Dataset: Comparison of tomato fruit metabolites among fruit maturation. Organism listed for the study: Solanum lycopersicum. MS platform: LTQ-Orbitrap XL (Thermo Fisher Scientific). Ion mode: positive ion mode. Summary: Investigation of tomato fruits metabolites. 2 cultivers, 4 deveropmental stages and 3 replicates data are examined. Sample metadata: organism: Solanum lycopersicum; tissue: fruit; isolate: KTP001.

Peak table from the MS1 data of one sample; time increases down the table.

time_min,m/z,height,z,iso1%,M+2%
52.19,327.057,5.3e4,-,-,-
52.19,578.148,4.0e4,-,-,-
52.25,192.066,4.9e4,-,-,-
52.28,327.051,4.1e4,-,-,-
52.31,235.176,5.8e4,-,-,-
52.31,327.066,4.6e4,-,-,-
52.40,327.061,4.4e4,-,-,-
52.46,578.082,3.6e4,-,-,-
52.49,199.147,6.2e4,-,-,-
52.49,608.268,6.2e4,-,-,-
52.49,578.211,4.5e4,-,-,-
52.56,578.261,3.6e4,1,50,-
52.59,327.066,5.4e4,-,-,-
52.62,578.361,3.7e4,-,-,-
52.68,199.149,6.9e4,-,-,-
52.71,327.052,4.8e4,-,-,-
52.78,776.573,6.5e4,-,-,-
52.81,688.521,2.1e5,1,42,8
52.81,732.547,1.3e5,1,39,12
52.81,327.047,5.0e4,-,-,-
52.84,644.494,2.6e5,1,38,9
52.96,578.063,4.2e4,-,-,-
53.00,151.097,7.0e4,-,-,-
53.00,327.074,3.5e4,-,-,-
53.00,327.067,3.4e4,-,-,-
53.03,199.153,5.5e4,-,-,-
53.06,424.363,2.1e5,1,27,-
53.06,451.363,4.1e4,-,-,-
53.09,319.284,7.1e4,-,-,-
53.09,327.052,3.6e4,-,-,-
53.12,363.310,1.3e5,1,24,-
53.12,407.337,7.2e4,1,23,-
53.12,199.151,5.7e4,-,-,-
53.12,336.311,4.7e4,1,35,-
53.19,380.337,9.6e4,-,-,-
53.19,195.123,4.2e4,-,-,-
53.22,107.070,3.8e4,-,-,-
53.25,237.087,1.0e5,-,-,-
53.25,235.175,6.3e4,-,-,-
53.31,327.061,5.3e4,-,-,-
53.37,199.150,5.9e4,-,-,-
53.40,327.071,5.4e4,-,-,-
53.40,578.062,3.8e4,-,-,-
53.40,578.115,3.5e4,-,-,-
53.47,199.151,6.8e4,-,-,-
53.56,327.045,4.2e4,-,-,-
53.56,235.189,4.2e4,-,-,-
53.59,235.187,5.6e4,-,-,-
53.69,199.147,4.8e4,-,-,-
53.72,199.149,5.9e4,-,-,-
53.97,818.412,4.7e4,-,-,-
54.03,147.031,7.7e4,-,-,-
54.03,235.175,6.6e4,-,-,-
54.03,327.022,6.1e4,-,-,-
54.06,199.152,7.0e4,-,-,-
54.06,578.059,4.1e4,3,74,-
54.09,327.028,5.6e4,-,-,-
54.12,235.176,6.2e4,-,-,-
54.12,578.030,3.8e4,-,-,-
54.20,237.221,6.5e4,1,21,-
54.23,219.211,5.7e4,-,-,-
54.26,327.033,4.6e4,-,-,-
54.26,469.393,4.4e4,-,-,-
54.29,199.155,5.2e4,-,-,-
54.35,407.337,6.7e4,-,-,-
54.35,327.043,3.7e4,-,-,-
54.38,319.284,1.6e5,1,24,-
54.41,424.363,1.6e5,1,21,-
54.41,380.337,1.1e5,1,18,-
54.41,336.311,9.9e4,1,17,-
54.44,363.310,1.5e5,1,27,-
54.44,312.998,3.7e4,-,-,-
54.47,577.970,3.7e4,-,-,-
54.53,235.184,1.0e5,-,-,-
54.53,275.258,4.8e4,1,20,-
54.56,327.036,4.9e4,-,-,-
54.60,327.029,4.3e4,-,-,-
54.63,242.248,7.4e4,-,-,-
54.75,199.152,6.0e4,-,-,-
54.75,327.045,5.0e4,-,-,-
54.78,327.053,5.5e4,-,-,-
54.85,578.293,4.1e4,-,-,-
54.88,199.155,5.3e4,-,-,-
54.91,540.612,4.0e4,-,-,-
54.91,578.307,3.5e4,-,-,-
55.04,534.937,3.6e4,-,-,-
55.10,327.055,6.5e4,-,-,-
55.10,199.154,6.5e4,-,-,-
55.10,339.289,3.5e4,-,-,-
55.13,578.089,3.9e4,-,-,-
55.20,254.248,2.1e5,1,16,-
55.20,235.176,8.1e4,-,-,-
55.20,327.049,4.6e4,-,-,-
55.26,199.155,6.5e4,-,-,-
55.29,327.065,6.5e4,-,-,-
55.29,130.526,3.8e4,-,-,-
55.39,327.056,5.1e4,-,-,-
55.39,578.383,3.7e4,-,-,-
55.45,611.287,1.2e5,-,-,-
55.54,235.187,4.9e4,-,-,-
